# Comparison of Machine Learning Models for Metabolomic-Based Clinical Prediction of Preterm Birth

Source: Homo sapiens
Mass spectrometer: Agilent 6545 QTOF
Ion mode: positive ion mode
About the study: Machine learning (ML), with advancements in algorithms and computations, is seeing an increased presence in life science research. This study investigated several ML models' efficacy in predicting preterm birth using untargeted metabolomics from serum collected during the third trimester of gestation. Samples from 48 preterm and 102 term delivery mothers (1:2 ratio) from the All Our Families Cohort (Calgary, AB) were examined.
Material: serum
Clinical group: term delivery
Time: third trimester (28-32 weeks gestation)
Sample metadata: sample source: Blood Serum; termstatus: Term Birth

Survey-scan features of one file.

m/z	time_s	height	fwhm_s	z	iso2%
324.216	525	5.8e2	4	-	-
195.583	525	2.1e3	4	2	-
235.166	525	1.3e3	6	-	-
309.159	526	3.1e3	3	1	-
186.956	526	1.6e3	84	-	-
739.479	526	1.0e3	11	-	-
379.171	527	6.2e2	6	-	-
279.155	527	1.1e3	8	-	-
237.145	527	7.0e2	8	-	-
381.234	527	1.5e3	13	2	-
407.181	528	1.2e3	4	-	-
224.603	528	1.2e3	4	-	-
351.214	528	1.1e3	5	-	-
505.315	528	1.1e3	11	-	-
468.306	528	8.5e2	4	-	-
295.152	528	8.4e2	5	-	-
329.228	528	3.1e3	6	1	-
313.164	528	8.5e2	4	-	-
369.225	529	2.2e3	4	1	-
386.252	529	1.2e3	4	-	-
257.112	529	6.2e2	3	-	-
695.453	529	2.2e3	12	1	-
505.816	529	6.1e2	10	-	-
195.137	529	5.8e2	6	-	-
283.129	529	1.8e3	4	1	-
412.319	530	2.9e3	5	1	-
163.585	530	2.0e3	4	2	-
355.171	530	1.1e3	3	-	-
319.187	530	8.6e2	13	-	-
331.141	530	6.9e2	4	-	-
269.171	530	6.8e2	5	-	-
483.302	530	8.7e2	11	-	-
777.392	531	1.3e3	3	1	-
233.587	531	2.1e3	3	2	-
339.213	531	1.3e3	4	-	-
254.100	531	1.2e3	3	-	-
335.145	531	5.9e2	8	-	-
425.147	531	5.7e2	3	-	-
172.169	531	1.6e3	4	-	-
160.562	532	2.2e3	4	-	-
404.218	532	5.8e2	4	-	-
181.075	532	9.2e2	4	-	-
652.430	533	8.4e2	12	-	-
461.289	533	7.3e2	10	2	-
651.427	534	3.2e3	11	-	-
323.146	534	2.7e3	8	1	-
347.181	534	6.4e2	6	-	-
644.401	535	6.1e2	13	-	-
325.162	535	2.8e3	4	1	-
335.182	535	2.8e3	4	1	-
449.213	535	1.4e3	5	1	-
314.304	535	7.2e2	4	-	-
251.197	535	7.2e2	6	-	-
296.161	535	6.9e2	5	-	-
359.218	536	2.7e3	4	1	-
608.404	536	1.1e3	11	-	-
380.254	536	8.1e2	7	-	-
311.146	536	6.5e2	5	-	-
501.176	536	6.3e2	3	-	-
285.106	536	4.0e3	2	1	-
345.202	536	1.4e3	6	-	-
257.113	536	6.9e2	3	-	-
602.445	536	6.1e2	12	-	-
369.127	536	6.0e2	3	-	-
285.147	536	1.1e3	4	-	-
289.137	536	9.4e2	3	-	-
284.116	536	9.0e2	4	-	-
353.093	536	7.0e2	2	-	-
564.346	536	6.6e2	13	-	-
569.328	536	6.5e2	2	-	-
294.937	536	6.3e2	2	-	-
351.177	536	6.3e2	5	-	-
259.127	536	6.2e2	3	-	-
607.401	537	4.3e3	10	-	-
90.976	537	2.3e3	3	-	-
238.111	537	2.3e3	4	1	-
353.132	537	2.3e3	2	1	-
365.192	537	9.3e2	4	-	-
396.239	537	9.0e2	3	-	-
288.921	537	8.4e2	3	-	-
220.934	537	7.6e2	3	-	-
341.156	537	6.7e2	5	-	-
256.083	537	6.5e2	4	-	-
265.071	537	6.3e2	3	-	-
299.080	537	2.9e3	5	1	-
271.086	537	2.2e3	4	1	32
197.084	537	2.1e3	4	-	-
297.109	537	2.0e3	4	1	43
203.102	537	1.9e3	3	-	-
243.090	537	1.1e3	4	-	-
243.941	537	8.2e2	3	-	-
355.214	537	6.6e2	3	-	-
306.205	537	5.9e2	3	-	-
278.208	537	2.6e3	6	1	-
244.128	537	1.6e3	4	1	-
357.202	537	1.6e3	3	1	-
249.182	537	9.0e2	6	-	-
520.821	537	7.0e2	13	-	-
447.194	537	6.5e2	2	-	-
140.068	538	1.5e3	8	-	-
327.192	538	1.3e3	7	1	-
497.270	538	1.4e3	5	1	-
319.150	538	1.0e3	3	-	-
343.186	538	5.9e2	6	-	-
297.145	538	3.1e3	3	1	-
144.585	538	7.0e2	4	-	-
135.116	538	6.5e2	4	-	-
353.191	538	6.2e2	6	-	-
209.189	539	3.3e3	5	1	-
520.320	539	1.3e3	13	-	-
191.179	539	1.4e3	4	-	-
235.166	539	1.3e3	7	-	-
274.179	539	8.4e2	3	-	-
622.388	539	7.1e2	12	-	-
281.137	539	1.1e3	4	-	-
91.054	539	1.0e3	4	-	-
363.176	539	7.2e2	11	-	-
119.085	540	2.8e3	4	1	-
227.082	540	2.0e3	4	2	-
846.439	540	1.1e3	2	1	-
495.829	540	7.3e2	12	-	-
107.086	540	6.5e2	3	-	-
183.080	540	5.9e2	4	-	-
600.876	540	5.8e2	11	-	-
234.148	540	1.1e3	4	-	-
135.080	540	9.8e2	4	-	-
498.809	540	8.8e2	14	-	-
458.252	540	6.3e2	3	-	-
490.289	540	2.6e3	4	1	-
247.596	540	8.1e2	4	-	-
285.203	541	8.5e2	4	-	-
295.188	541	7.9e2	6	-	-
253.631	541	1.9e3	5	2	-
498.307	541	1.8e3	12	1	-
558.419	542	6.8e2	12	-	-
187.585	542	6.4e2	4	-	-
393.221	542	2.6e3	6	1	-
286.309	542	6.1e2	5	-	-
600.375	542	8.1e2	13	-	-
310.234	542	6.2e2	3	-	-
369.226	543	3.5e3	4	1	-
186.185	543	2.7e3	4	-	-
476.294	543	2.4e3	13	1	-
224.603	543	1.6e3	4	2	-
204.090	543	7.3e2	4	-	-
379.171	543	5.9e2	5	-	-
239.161	544	1.6e3	4	-	-
473.816	544	9.4e2	10	2	-
224.142	544	6.1e2	4	-	-
359.218	544	1.7e3	4	1	-
247.166	544	1.4e3	6	-	-
476.795	544	1.3e3	13	-	-
121.088	545	7.6e2	6	-	-
238.170	545	6.3e2	6	-	-
578.362	545	8.7e2	11	-	-
279.192	546	9.1e2	9	-	-
198.185	546	8.9e2	4	-	-
454.281	546	3.4e3	12	2	-
556.349	546	7.4e2	12	-	-
451.803	547	9.5e2	13	2	-
219.136	547	7.0e2	6	-	-
514.393	547	8.3e2	9	1	-
333.166	547	7.6e2	5	-	-
274.179	547	2.3e3	4	-	-
122.096	547	1.3e3	10	-	-
307.223	548	8.6e2	7	-	-
190.159	548	3.3e3	6	-	-
197.593	548	7.0e2	4	-	-
323.148	548	1.6e3	5	1	-
429.790	548	1.1e3	13	-	-
276.194	549	5.8e2	3	-	-
278.639	549	1.5e3	4	-	-
540.304	549	1.3e3	4	1	-
637.393	549	5.9e2	14	2	-
518.322	549	3.9e3	4	-	-
615.380	549	8.9e2	12	-	-
494.322	549	8.1e2	4	-	-
423.234	550	2.1e3	4	1	-
255.156	550	5.9e2	5	-	-
432.770	550	1.7e3	13	2	-
303.192	550	1.3e3	5	-	-
275.160	550	6.3e2	12	-	-
425.213	550	1.0e3	4	-	-
335.161	551	4.4e3	4	1	-
432.268	551	3.7e3	13	1	-
425.249	551	1.0e3	4	-	-
564.304	551	6.4e2	5	-	-
470.367	551	6.4e2	8	-	-
261.145	551	5.9e2	5	-	-
495.189	552	1.1e3	4	-	-
542.323	552	2.2e3	4	1	-
407.777	552	1.0e3	10	-	-
290.638	552	8.1e2	4	-	-
365.171	553	1.6e3	4	-	-
324.141	553	1.2e3	4	-	-
332.278	553	9.5e2	3	-	-
235.166	553	1.5e3	7	-	-
191.179	553	1.1e3	4	-	-
445.278	553	9.5e2	4	-	-
249.145	553	7.3e2	5	-	-
